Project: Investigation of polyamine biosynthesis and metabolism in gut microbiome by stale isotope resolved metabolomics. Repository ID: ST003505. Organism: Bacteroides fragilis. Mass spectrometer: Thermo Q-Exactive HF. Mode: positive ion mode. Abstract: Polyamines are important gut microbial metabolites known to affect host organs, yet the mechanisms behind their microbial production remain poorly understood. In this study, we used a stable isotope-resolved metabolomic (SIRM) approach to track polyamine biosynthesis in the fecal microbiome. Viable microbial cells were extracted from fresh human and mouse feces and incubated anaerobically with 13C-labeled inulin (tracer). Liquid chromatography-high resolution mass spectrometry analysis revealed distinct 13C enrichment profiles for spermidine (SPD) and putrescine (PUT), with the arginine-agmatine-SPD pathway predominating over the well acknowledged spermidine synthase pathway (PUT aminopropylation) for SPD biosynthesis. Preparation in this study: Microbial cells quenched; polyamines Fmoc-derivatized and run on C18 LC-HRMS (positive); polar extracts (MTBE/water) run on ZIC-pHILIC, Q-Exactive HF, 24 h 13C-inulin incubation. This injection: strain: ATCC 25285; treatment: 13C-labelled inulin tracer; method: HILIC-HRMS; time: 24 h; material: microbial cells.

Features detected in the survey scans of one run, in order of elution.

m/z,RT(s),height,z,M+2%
402.1981,126,2.5e5,-,-
344.2277,127,5.5e5,-,-
359.2285,127,4.7e5,-,-
384.1873,127,3.7e5,-,-
542.2571,127,3.7e5,-,-
368.2292,127,3.1e5,-,-
430.1931,127,3.0e5,-,-
511.2510,127,3.0e5,-,-
445.1921,127,2.6e5,-,-
288.1916,127,1.7e6,1,-
429.2341,127,5.5e5,-,-
400.2186,127,4.9e5,1,-
302.2072,127,4.7e5,-,-
242.1134,127,4.6e5,-,-
491.2502,127,4.5e5,-,-
389.2391,127,4.2e5,-,-
582.2859,127,3.8e5,-,-
401.2026,127,3.7e5,-,-
514.2865,127,3.0e5,-,-
262.1397,127,2.7e5,-,-
267.1450,127,2.6e5,-,-
345.1766,127,2.6e5,-,-
388.1820,127,2.4e5,-,-
273.1443,127,2.4e5,-,-
433.2650,127,2.4e5,-,-
294.1544,128,2.5e6,-,-
272.1603,128,2.5e6,1,-
233.1495,128,2.5e6,1,-
203.1390,128,2.4e6,1,-
260.1604,128,2.2e6,1,-
217.1546,128,2.1e6,1,-
366.2134,128,2.0e6,1,-
304.1500,128,1.9e6,1,-
343.1974,128,1.7e6,1,-
344.1814,128,1.5e6,-,-
318.1657,128,1.5e6,1,21
301.1504,128,1.4e6,-,-
330.1656,128,1.3e6,-,-
290.1709,128,1.3e6,1,-
451.2183,128,1.2e6,1,-
